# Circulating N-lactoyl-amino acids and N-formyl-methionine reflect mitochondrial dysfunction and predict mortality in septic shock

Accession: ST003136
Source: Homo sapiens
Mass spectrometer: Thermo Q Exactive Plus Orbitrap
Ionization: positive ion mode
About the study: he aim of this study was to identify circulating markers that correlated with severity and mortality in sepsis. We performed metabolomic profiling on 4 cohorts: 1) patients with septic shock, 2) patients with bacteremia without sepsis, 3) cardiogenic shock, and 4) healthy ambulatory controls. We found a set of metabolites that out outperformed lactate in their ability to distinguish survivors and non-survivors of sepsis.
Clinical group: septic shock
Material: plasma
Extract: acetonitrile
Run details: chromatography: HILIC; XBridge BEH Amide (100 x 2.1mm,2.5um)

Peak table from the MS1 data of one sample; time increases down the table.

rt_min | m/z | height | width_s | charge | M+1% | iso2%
8.13 | 157.108 | 1.5e5 | 17 | - | - | -
8.13 | 252.134 | 1.4e5 | 9 | - | - | -
8.13 | 129.113 | 1.4e5 | 11 | - | - | -
8.13 | 365.188 | 1.1e5 | 9 | - | - | -
8.13 | 173.103 | 6.5e4 | 16 | - | - | -
8.13 | 128.082 | 6.2e4 | 11 | - | - | -
8.13 | 87.079 | 5.1e4 | 17 | - | - | -
8.13 | 439.203 | 5.1e4 | 15 | - | - | -
8.15 | 100.076 | 7.6e5 | 18 | 1 | 7 | -
8.15 | 191.139 | 3.5e5 | 12 | - | - | -
8.15 | 117.102 | 1.9e5 | 15 | - | - | -
8.15 | 114.055 | 1.7e5 | 35 | - | - | -
8.15 | 74.024 | 9.7e4 | 18 | - | - | -
8.15 | 82.065 | 8.9e4 | 16 | - | - | -
8.15 | 147.172 | 6.1e4 | 16 | - | - | -
8.17 | 129.102 | 1.0e6 | 9 | 1 | 4 | -
8.17 | 99.092 | 9.1e5 | 14 | 1 | 7 | -
8.17 | 134.100 | 5.4e5 | 16 | 1 | 11 | -
8.17 | 359.164 | 4.9e5 | 15 | 1 | 14 | -
8.17 | 207.051 | 3.2e5 | 17 | 1 | 11 | -
8.17 | 147.106 | 2.5e5 | 7 | - | - | -
8.17 | 311.035 | 2.0e5 | 22 | - | - | -
8.17 | 527.251 | 1.4e5 | 12 | 1 | 31 | -
8.17 | 98.096 | 1.2e5 | 12 | - | - | -
8.17 | 375.138 | 9.5e4 | 15 | - | - | -
8.17 | 85.040 | 8.6e4 | 452 | - | - | -
8.17 | 485.143 | 7.6e4 | 20 | - | - | -
8.17 | 147.104 | 7.4e4 | 9 | - | - | -
8.17 | 183.110 | 6.6e4 | 10 | - | - | -
8.17 | 162.125 | 5.1e4 | 9 | - | - | -
8.17 | 113.107 | 4.8e4 | 9 | - | - | -
8.17 | 147.132 | 4.7e4 | 14 | - | - | -
8.17 | 147.092 | 4.4e4 | 20 | - | - | -
8.19 | 85.065 | 2.2e5 | 17 | - | - | -
8.19 | 133.100 | 1.4e5 | 7 | - | - | -
8.19 | 177.126 | 1.1e5 | 17 | - | - | -
8.19 | 293.218 | 1.0e5 | 16 | - | - | -
8.19 | 337.182 | 9.9e4 | 13 | - | - | -
8.19 | 134.094 | 7.8e4 | 29 | - | - | -
8.19 | 638.219 | 6.7e4 | 12 | - | - | -
8.19 | 133.102 | 6.5e4 | 26 | - | - | -
8.19 | 279.202 | 5.2e4 | 15 | - | - | -
8.19 | 444.141 | 4.5e4 | 15 | - | - | -
8.19 | 115.089 | 4.5e4 | 10 | - | - | -
8.21 | 117.074 | 5.7e5 | 31 | - | - | -
8.21 | 112.076 | 1.2e5 | 16 | - | - | -
8.21 | 130.082 | 1.1e5 | 14 | - | - | -
8.21 | 327.008 | 7.7e4 | 27 | - | - | -
8.21 | 477.150 | 7.0e4 | 20 | - | - | -
8.21 | 131.083 | 6.6e4 | 12 | - | - | -
8.23 | 175.112 | 5.4e5 | 10 | - | - | -
8.23 | 110.071 | 3.2e5 | 16 | - | - | -
8.23 | 148.110 | 3.2e5 | 15 | - | - | -
8.23 | 185.069 | 3.1e5 | 17 | - | - | -
8.23 | 101.107 | 1.6e5 | 19 | - | - | -
8.23 | 479.123 | 8.4e4 | 17 | - | - | -
8.23 | 463.161 | 7.0e4 | 19 | - | - | -
8.23 | 130.105 | 6.4e4 | 11 | - | - | -
8.23 | 457.140 | 5.6e4 | 15 | - | - | -
8.23 | 758.568 | 5.0e4 | 16 | - | - | -
8.23 | 130.093 | 4.8e4 | 14 | - | - | -
8.23 | 247.043 | 4.5e4 | 26 | - | - | -
8.23 | 513.235 | 4.4e4 | 13 | - | - | -
8.25 | 260.197 | 1.5e5 | 10 | - | - | -
8.25 | 130.081 | 1.5e5 | 13 | - | - | -
8.25 | 315.200 | 7.7e4 | 14 | - | - | -
8.27 | 114.091 | 5.6e5 | 228 | - | - | -
8.27 | 147.108 | 2.5e5 | 10 | - | - | -
8.27 | 357.249 | 1.9e5 | 10 | 1 | 16 | -
8.27 | 514.096 | 1.5e5 | 24 | 1 | 25 | -
8.27 | 97.076 | 1.1e5 | 42 | - | - | -
8.27 | 116.066 | 7.8e4 | 20 | - | - | -
8.27 | 276.054 | 5.7e4 | 16 | - | - | -
8.27 | 505.149 | 5.0e4 | 16 | - | - | -
8.27 | 558.060 | 4.5e4 | 25 | - | - | -
8.29 | 289.053 | 2.4e5 | 20 | - | - | -
8.29 | 155.079 | 2.2e5 | 32 | - | - | -
8.29 | 179.128 | 2.0e5 | 10 | 2 | 21 | -
8.29 | 112.087 | 1.4e5 | 10 | - | - | -
8.29 | 144.102 | 1.4e5 | 16 | - | - | -
8.29 | 492.114 | 1.3e5 | 25 | 1 | 21 | -
8.29 | 98.060 | 1.2e5 | 56 | - | - | -
8.29 | 536.078 | 9.3e4 | 21 | 1 | 38 | -
8.29 | 130.159 | 5.5e4 | 285 | - | - | -
8.29 | 111.092 | 5.2e4 | 20 | - | - | -
8.29 | 399.156 | 4.6e4 | 18 | - | - | -
8.29 | 163.133 | 4.4e4 | 24 | - | - | -
8.31 | 273.080 | 1.5e5 | 25 | - | - | -
8.31 | 231.069 | 9.5e4 | 29 | - | - | -
8.31 | 171.053 | 6.8e4 | 24 | - | - | -
8.31 | 175.044 | 4.4e4 | 7 | - | - | -
8.33 | 175.113 | 3.4e5 | 11 | - | - | -
8.33 | 116.075 | 6.9e4 | 27 | - | - | -
8.33 | 146.980 | 5.1e4 | 314 | - | - | -
8.35 | 297.041 | 5.2e4 | 22 | - | - | -
8.46 | 175.143 | 5.3e5 | 8 | - | - | -
8.48 | 128.954 | 7.9e5 | 15 | - | - | -
8.48 | 114.066 | 2.3e5 | 109 | - | - | -
8.48 | 146.081 | 4.7e4 | 453 | - | - | -
8.50 | 168.946 | 5.1e4 | 205 | - | - | -
